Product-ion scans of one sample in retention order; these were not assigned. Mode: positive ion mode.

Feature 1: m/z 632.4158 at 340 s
97.030	9
109.108	14
121.083	9
121.102	13
146.105	11
183.114	9
251.142	11
254.090	9
288.127	9
299.133	11
307.108	12
319.052	12
355.263	100
356.269	34
374.268	15
429.174	15
447.245	15
465.250	41
466.252	21
468.145	10
492.204	11
494.232	10
538.358	9
589.322	11
595.269	9
598.403	9
621.201	11
623.414	44

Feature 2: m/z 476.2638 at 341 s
110.105	18
133.103	24
134.109	17
147.120	16
161.138	22
166.140	22
186.139	19
213.170	23
300.203	16
347.193	22
355.268	74
356.270	39
362.198	16
363.268	17
373.281	19
379.221	18
385.269	16
401.262	22
409.744	16
410.260	32
428.264	38
428.766	17
437.267	100
437.774	38
438.277	36
447.238	26
465.252	79
466.261	24

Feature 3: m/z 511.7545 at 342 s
133.100	3
189.161	3
194.997	3
201.010	5
219.021	7
229.194	4
237.023	4
238.038	3
261.025	4
279.041	12
335.025	6
353.039	3
355.261	3
395.049	3
481.085	22
482.090	3
491.242	8
491.486	3
491.756	5
492.752	3
493.228	3
500.245	100
500.748	40
501.251	13
501.756	4
502.740	3
509.313	3
511.754	9

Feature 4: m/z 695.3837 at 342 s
85.027	9
147.067	14
147.116	13
211.148	12
219.018	9
254.145	8
279.042	11
285.070	20
334.995	9
337.233	11
355.261	95
356.263	18
399.191	9
407.105	11
423.365	10
425.108	10
481.081	33
485.081	12
500.253	18
580.399	10
610.469	8
622.352	14
677.376	27
677.883	27
686.371	27
686.880	24
693.381	10
695.385	100

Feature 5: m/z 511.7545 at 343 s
129.059	2
133.101	3
135.117	3
147.116	4
161.016	2
161.134	4
173.134	3
198.029	4
201.010	3
203.180	4
219.017	6
237.030	3
261.028	7
279.038	16
280.062	9
335.029	5
347.066	2
353.038	3
395.056	4
425.092	5
481.084	25
491.241	14
491.747	4
500.247	100
500.747	52
501.246	11
501.742	3
511.754	4

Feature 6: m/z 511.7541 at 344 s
109.100	3
119.083	2
124.991	3
135.115	3
143.002	2
149.134	3
170.998	3
175.150	3
189.006	3
201.008	4
213.010	2
215.182	2
219.019	4
237.029	4
261.028	4
279.039	8
280.063	6
293.016	3
335.026	4
425.097	6
481.086	20
482.084	3
491.239	8
491.741	4
500.245	100
500.748	43
501.251	10
502.239	2

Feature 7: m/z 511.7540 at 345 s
85.027	3
109.102	3
121.103	3
135.118	3
170.999	3
177.161	4
203.178	6
219.017	3
237.030	6
261.028	7
275.007	2
279.038	11
280.062	3
293.018	4
335.025	5
425.097	4
481.085	15
491.243	7
491.415	2
491.470	2
491.748	3
500.245	100
500.748	37
501.249	9
501.743	3
511.750	5

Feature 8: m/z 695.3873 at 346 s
123.121	10
199.152	15
245.153	14
262.110	11
262.975	11
279.038	17
335.033	11
355.265	100
356.266	43
373.273	11
481.084	25
491.244	31
491.480	15
500.742	15
504.023	11
505.116	11
541.108	9
553.415	9
567.320	14
583.300	11
593.034	13
629.402	14
646.396	9
677.377	13
678.391	11
686.375	53
686.897	19
695.392	25

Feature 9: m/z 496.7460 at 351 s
128.072	3
133.103	4
147.121	4
149.134	4
163.148	4
185.016	4
187.152	4
189.164	3
203.022	4
213.005	4
217.198	3
219.173	3
231.015	7
249.029	4
280.997	4
283.168	3
305.015	7
323.021	3
324.032	4
451.071	22
453.044	3
476.232	7
476.726	7
485.134	3
485.239	100
485.745	40
486.245	18
493.087	4

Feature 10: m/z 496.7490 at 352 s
149.130	3
159.120	6
170.993	8
172.980	4
187.148	4
189.009	3
203.022	5
217.199	4
229.193	4
245.038	3
249.030	11
305.017	21
323.025	7
383.054	4
395.087	4
409.058	5
412.211	4
415.971	3
451.073	20
476.230	10
476.731	8
476.962	3
485.163	4
485.238	100
485.743	42
486.241	11
487.232	4
496.750	5

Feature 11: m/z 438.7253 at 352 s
107.083	8
132.087	5
133.099	6
137.070	6
149.135	7
161.132	5
170.997	7
187.235	6
199.149	7
203.182	6
207.032	5
215.178	9
219.018	5
227.176	5
261.027	8
271.201	5
278.245	8
279.036	13
335.026	27
353.040	5
353.285	5
418.210	8
427.217	100
427.724	16
428.750	8
429.706	5
436.227	6
436.308	5

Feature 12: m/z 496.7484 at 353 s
121.102	4
135.081	4
161.129	4
163.149	4
170.996	9
175.148	7
189.011	7
215.181	3
230.197	3
231.017	8
249.030	11
256.053	4
277.017	4
305.020	12
323.031	9
365.040	3
391.054	3
412.221	3
451.079	18
452.079	4
476.240	19
479.578	3
485.241	100
485.743	50
486.243	12
486.484	3
486.750	5
496.751	3

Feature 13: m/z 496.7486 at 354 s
85.029	3
95.085	5
109.102	5
129.056	5
133.101	3
135.118	4
147.118	4
149.133	4
170.994	4
192.191	3
203.022	5
231.020	7
249.029	8
265.057	4
305.020	5
313.253	3
323.030	5
365.044	5
451.073	12
469.238	2
475.984	4
476.196	3
476.235	10
485.239	100
485.740	26
486.249	7
487.237	3
487.738	3

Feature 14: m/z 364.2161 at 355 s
98.972	10
101.018	6
115.041	6
134.105	9
147.116	10
159.120	6
177.007	15
177.133	8
179.009	6
187.148	6
189.011	7
195.018	7
203.184	7
227.102	7
277.728	8
287.769	7
323.184	10
332.667	6
339.170	6
341.698	15
342.202	9
343.713	10
344.191	7
344.715	9
352.708	100
353.206	32
353.707	18
362.322	6

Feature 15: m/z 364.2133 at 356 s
98.975	7
145.102	5
159.000	16
163.152	6
177.011	17
189.008	6
227.179	6
237.007	5
240.992	5
291.295	5
323.184	5
329.694	5
332.197	11
332.695	5
336.699	5
337.174	5
339.216	8
341.177	8
341.689	6
341.933	7
343.707	20
343.935	9
352.707	100
353.211	12
353.295	5
353.717	8
354.703	6
357.222	5

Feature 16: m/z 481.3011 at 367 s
109.101	5
119.084	5
124.061	7
189.124	9
201.132	5
203.057	5
239.227	5
271.080	6
280.265	10
292.211	6
293.094	5
304.258	5
322.284	9
337.197	6
340.252	20
340.288	100
341.145	7
341.289	11
367.175	6
368.228	6
391.174	6
400.405	5
425.133	7
427.280	7
437.056	6
478.334	9
479.334	9
481.301	10

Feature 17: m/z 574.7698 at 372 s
85.030	3
107.087	3
109.104	4
127.039	18
140.986	5
145.051	4
149.135	3
159.118	5
161.136	5
170.998	5
201.008	6
203.181	4
219.021	7
243.211	3
261.030	3
279.041	23
280.042	4
335.030	5
425.094	9
481.088	37
482.089	7
554.264	7
563.260	100
563.765	47
564.268	7
564.769	10
565.267	4
574.773	7

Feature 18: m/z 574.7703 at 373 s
95.085	3
119.085	6
127.038	11
159.119	4
161.131	3
163.149	3
175.149	5
185.015	3
201.007	7
217.194	3
219.015	4
237.030	5
261.029	5
279.041	15
335.028	8
365.070	3
425.099	10
481.086	49
482.096	9
541.107	6
554.258	8
554.765	6
563.263	100
563.764	54
564.265	18
564.769	6
565.764	4
574.772	7

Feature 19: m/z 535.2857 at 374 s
85.028	31
87.019	21
91.041	22
111.047	17
115.039	18
119.086	25
129.055	71
141.014	33
145.051	45
147.066	82
148.071	26
163.056	15
175.147	16
187.156	15
191.186	14
254.186	20
255.187	38
259.212	15
275.204	97
284.208	42
284.715	42
309.105	15
405.351	23
423.359	100
424.360	39
441.308	21
441.388	26
533.358	20

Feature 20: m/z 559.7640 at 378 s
85.028	7
118.092	4
127.039	20
130.047	4
145.106	5
170.995	4
189.006	7
201.008	5
203.027	5
206.195	4
218.102	4
231.015	7
234.757	5
249.031	13
265.054	6
295.036	5
305.016	9
451.077	17
452.067	6
484.233	4
511.105	6
539.244	17
539.750	4
540.261	4
548.255	100
548.758	61
549.258	16
549.767	12

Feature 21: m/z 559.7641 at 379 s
85.028	3
95.086	5
127.039	8
129.052	3
145.101	3
175.150	3
177.167	4
189.009	8
191.182	3
215.174	3
229.194	2
231.015	6
249.029	7
250.031	3
305.020	7
317.056	3
323.026	4
333.056	2
365.041	2
423.351	3
451.077	17
539.254	12
539.754	5
548.258	100
548.755	35
549.258	22
549.755	6
550.244	4

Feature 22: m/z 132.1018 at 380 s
86.094	61
92.952	10
98.986	11
98.999	9
106.995	6
113.966	26
132.104	100

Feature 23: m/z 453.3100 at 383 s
95.087	3
114.939	5
124.111	3
124.988	4
143.116	4
145.100	3
154.943	4
167.132	4
199.148	3
227.184	4
235.129	4
249.183	5
252.265	5
274.950	3
284.708	4
294.281	14
295.209	4
299.129	3
309.108	3
312.171	3
312.290	100
313.298	24
314.293	6
351.313	4
372.182	3
404.209	4
419.210	6
451.260	3

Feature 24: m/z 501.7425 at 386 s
119.085	11
121.101	14
128.040	9
143.004	10
164.152	10
185.009	15
195.001	12
206.159	9
237.028	16
243.213	14
247.171	11
261.030	13
277.083	11
279.040	18
281.132	10
335.030	37
336.045	15
353.040	9
415.206	12
426.179	10
464.268	9
481.231	19
486.124	9
490.230	100
490.743	40
491.245	16
499.153	11
500.169	14

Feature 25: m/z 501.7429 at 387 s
88.075	8
119.088	13
127.039	12
147.122	15
152.988	7
170.997	9
173.131	8
177.164	8
179.180	8
201.164	14
203.177	12
219.019	16
261.024	16
269.228	8
279.038	32
335.030	30
336.041	8
337.279	8
374.252	8
413.086	7
453.165	10
457.320	9
471.169	7
490.235	100
490.733	29
491.237	18
499.166	22
500.165	8

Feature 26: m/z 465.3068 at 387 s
86.093	12
98.856	7
112.037	6
164.108	6
184.073	21
203.182	7
229.951	7
234.131	6
245.066	5
255.178	6
264.262	5
275.199	6
282.272	6
305.274	7
306.278	10
313.165	6
323.161	6
324.289	100
325.283	6
326.296	12
327.113	6
368.941	6
393.352	6
423.367	5
431.732	11
462.336	7
463.313	9
465.310	9

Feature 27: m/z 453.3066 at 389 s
81.070	4
95.084	3
119.085	8
121.086	3
125.062	5
145.100	3
163.148	2
170.139	3
173.129	5
265.181	3
270.279	3
281.224	3
294.287	4
305.028	3
312.242	5
312.289	100
313.293	28
323.054	3
329.204	3
339.225	3
355.256	3
392.304	3
402.283	3
418.136	5
436.247	3
443.276	3
450.342	4
451.342	4

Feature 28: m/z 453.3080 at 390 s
95.086	3
173.096	4
191.105	3
199.132	3
214.963	4
239.136	3
249.035	4
267.046	3
284.201	3
294.277	7
309.236	6
312.291	100
313.244	3
313.293	14
330.057	3
331.299	3
349.112	5
385.049	4
405.739	4
410.268	4
419.200	8
419.692	3
424.779	3
433.261	3
436.252	3
446.705	3
450.327	3
453.310	12

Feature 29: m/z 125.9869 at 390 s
84.960	100
102.992	17
104.992	6
125.989	7

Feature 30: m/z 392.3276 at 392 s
123.110	4
145.098	5
157.087	5
167.037	6
191.083	6
201.169	6
203.107	5
223.108	4
236.134	6
239.180	5
242.200	4
247.162	5
259.203	5
281.824	4
292.185	6
303.279	5
319.305	30
320.318	9
321.295	7
333.107	7
346.315	11
347.325	7
348.334	16
365.395	6
375.233	5
390.221	6
390.331	5
392.326	100

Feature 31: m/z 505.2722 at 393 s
91.054	7
95.088	8
105.068	7
116.017	12
117.069	7
119.089	8
129.069	7
131.084	16
144.011	12
155.086	7
159.121	9
162.022	44
175.147	6
179.049	61
187.149	18
203.185	9
249.023	8
261.187	9
310.963	6
370.065	6
411.223	9
439.336	8
457.325	21
485.246	8
490.733	12
503.256	23
503.339	7
505.271	100

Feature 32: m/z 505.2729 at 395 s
76.020	6
93.069	8
116.017	7
117.071	10
124.083	6
129.074	6
131.086	12
143.087	7
149.129	5
162.022	54
173.134	6
174.093	5
179.049	53
201.071	5
203.178	8
204.092	5
239.145	6
240.161	5
327.226	9
359.149	5
410.217	12
411.219	6
456.183	6
457.333	10
475.225	6
485.251	8
503.352	13
505.272	100

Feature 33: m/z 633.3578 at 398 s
85.026	3
117.071	3
123.115	2
124.081	2
130.087	6
131.090	3
141.070	2
144.102	5
157.097	2
163.074	2
171.121	4
208.943	2
243.149	4
274.110	4
309.174	2
309.705	2
310.223	2
341.951	3
419.132	2
456.320	3
460.171	2
474.794	2
504.309	2
578.820	2
591.227	2
631.282	2
631.434	2
633.360	100

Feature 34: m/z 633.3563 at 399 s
85.027	6
117.071	5
123.118	3
129.070	3
133.099	4
135.121	5
140.068	4
145.061	5
161.138	3
171.078	4
184.084	4
246.981	3
274.107	9
283.163	4
314.238	3
316.915	4
318.285	4
359.155	4
411.256	5
472.285	3
487.307	5
502.143	3
558.193	4
565.282	3
584.645	3
600.188	3
610.395	3
633.356	100

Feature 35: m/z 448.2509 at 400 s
79.055	8
93.068	11
95.085	8
117.071	16
119.086	10
122.027	53
125.083	7
129.069	16
131.087	8
133.102	17
142.071	6
145.104	15
159.114	9
185.134	11
187.147	11
201.164	9
203.107	8
219.219	9
239.144	6
267.204	9
285.242	10
311.259	32
319.133	7
405.194	7
416.159	7
445.307	8
446.237	12
448.250	100

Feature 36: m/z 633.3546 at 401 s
85.028	7
93.069	4
115.053	5
144.101	4
149.135	6
155.012	4
159.071	5
171.119	11
183.074	6
189.174	4
206.103	6
225.170	5
228.192	5
257.159	4
265.074	4
269.044	5
406.360	5
411.257	4
412.261	7
475.279	4
504.726	5
571.684	5
582.198	5
605.198	7
628.030	6
628.329	6
631.417	6
633.356	100

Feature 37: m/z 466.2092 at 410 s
81.068	8
97.097	11
121.085	7
121.099	8
149.004	10
202.117	8
205.196	10
235.173	11
255.035	8
264.281	10
268.270	7
299.265	13
312.054	8
313.210	7
326.305	100
327.297	8
387.300	11
394.996	9
406.286	9
411.006	10
412.007	7
413.024	10
418.344	7
427.251	9
463.339	9
464.254	10
464.320	10
464.371	13

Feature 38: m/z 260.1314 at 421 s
88.032	10
118.921	10
130.046	17
132.972	11
136.913	11
136.934	22
149.971	7
154.941	100
159.121	11
161.953	19
163.832	7
175.070	12
190.961	25
197.982	12
198.969	11
198.987	16
228.960	10
228.986	10
231.097	10
239.832	12
246.988	11
247.991	9
256.171	10

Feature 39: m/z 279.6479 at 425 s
86.097	31
104.101	17
106.053	23
124.997	19
136.930	100
147.034	27
154.943	52
180.956	17
184.069	41
190.967	17
207.013	17
213.017	23
216.065	21
225.224	24
228.118	18
228.910	21
228.971	23
240.087	31
240.103	34
246.991	18
249.122	74
249.314	22
256.149	21
258.843	20
260.130	20
270.141	21

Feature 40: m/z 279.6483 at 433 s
81.067	28
101.081	22
112.993	42
116.046	18
133.067	32
136.936	34
139.030	28
150.039	20
154.941	24
163.012	31
172.952	31
178.937	20
180.959	22
184.077	100
193.906	20
198.969	38
205.091	17
216.980	46
226.938	20
228.978	34
234.149	18
236.225	28
240.100	27
246.983	22
258.862	24
271.145	24

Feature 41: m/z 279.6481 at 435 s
81.066	21
84.961	20
86.092	41
104.110	49
110.109	25
112.984	25
121.102	23
131.081	18
136.932	50
138.067	21
139.029	28
158.040	36
180.962	36
184.076	100
185.081	18
197.025	23
198.972	18
210.966	26
224.124	23
228.980	21
232.127	21
234.035	18
240.099	20
243.212	19
263.244	23
268.161	27
271.143	19
272.021	18

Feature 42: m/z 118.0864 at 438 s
113.012	15
118.086	100

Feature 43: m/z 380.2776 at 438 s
86.081	5
122.102	3
137.134	5
161.099	5
184.075	6
210.967	10
258.080	3
286.874	7
313.218	5
319.803	9
338.166	7
340.156	7
343.186	11
357.683	6
363.301	5
364.039	4
366.274	4
366.710	6
367.198	7
372.223	8
378.264	5
380.279	100

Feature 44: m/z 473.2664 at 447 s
120.961	13
136.927	12
154.942	18
172.951	9
173.020	11
195.005	11
210.972	12
228.980	16
270.931	9
308.946	13
313.276	37
314.280	9
354.269	8
415.223	12
421.078	7
433.144	11
433.232	75
434.232	19
442.731	19
449.194	49
450.208	12
451.750	32
455.303	8
462.205	8
467.210	27
470.281	11
471.367	10
473.267	100

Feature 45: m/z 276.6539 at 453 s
128.002	15
136.930	13
137.134	12
139.004	11
140.028	15
155.997	20
159.992	11
161.063	12
161.097	12
163.076	14
173.024	11
193.128	11
203.115	20
211.122	12
213.017	12
216.036	12
226.131	21
229.128	16
235.133	39
244.099	11
244.144	91
245.150	31
253.145	100
256.002	20
259.144	12
261.046	12
272.167	13
273.165	11

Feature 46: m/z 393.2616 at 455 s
79.055	4
85.100	5
86.096	5
93.034	5
95.087	6
121.102	4
122.031	5
133.100	5
149.125	4
151.144	5
155.083	6
159.077	4
161.132	5
167.034	5
189.167	6
209.994	8
210.944	5
232.031	5
256.135	5
258.054	5
273.259	5
274.265	8
286.157	5
329.213	5
390.208	7
391.235	6
391.342	7
393.261	100

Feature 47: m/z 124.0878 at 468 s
83.058	5
121.037	16
124.085	100

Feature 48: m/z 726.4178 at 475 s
157.019	3
238.021	3
339.292	4
365.263	5
367.200	3
382.296	4
396.308	3
419.254	2
465.311	4
481.177	3
503.348	17
504.348	4
525.944	3
528.256	3
547.777	2
561.174	3
561.394	8
563.373	7
564.373	3
612.831	2
621.420	5
622.411	7
625.392	4
682.431	21
683.423	4
684.425	3
723.492	5
726.418	100

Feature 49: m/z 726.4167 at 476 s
250.895	4
292.260	4
349.139	4
365.267	5
366.278	4
425.328	4
448.219	4
465.326	4
503.349	21
503.391	4
504.348	14
523.352	4
546.141	4
561.388	5
563.368	11
564.385	8
565.361	7
575.684	4
582.777	6
621.418	9
624.383	9
625.387	4
643.042	4
663.467	4
682.392	5
682.434	15
683.435	11
726.417	100

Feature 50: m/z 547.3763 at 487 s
101.067	6
104.108	20
138.056	8
176.965	6
184.075	48
189.992	6
201.164	6
210.969	6
245.234	7
297.075	7
313.346	6
318.318	6
383.193	6
386.694	6
389.222	8
410.227	6
413.345	7
434.356	6
435.750	9
451.199	9
461.730	7
475.217	9
495.721	8
507.243	19
542.918	6
544.271	6
545.293	7
547.381	100

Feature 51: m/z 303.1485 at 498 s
88.041	39
95.089	15
109.092	14
118.920	32
123.119	15
136.929	46
150.860	14
154.941	79
157.027	13
172.954	79
210.967	49
228.978	100
238.099	14
240.101	20
246.987	54
252.010	13
270.143	27
278.846	13
279.145	17
280.009	14
282.996	16
283.759	14
286.007	18
291.800	16
292.144	33
292.729	18
293.144	15
301.147	49

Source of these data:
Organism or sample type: Mus musculus
Instrument: maXis
Study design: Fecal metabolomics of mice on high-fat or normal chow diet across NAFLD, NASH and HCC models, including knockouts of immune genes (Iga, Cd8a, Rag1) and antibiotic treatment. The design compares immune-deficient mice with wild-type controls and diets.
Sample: antibiotics: none; treatment: normal chow diet; strain: C57Bl/6; material: feces; method: reverse phase C18, ESI positive, maXis Impact HD; time: 6 months; extract: ethanol-water (9:1); health: NASH, HCC
Project: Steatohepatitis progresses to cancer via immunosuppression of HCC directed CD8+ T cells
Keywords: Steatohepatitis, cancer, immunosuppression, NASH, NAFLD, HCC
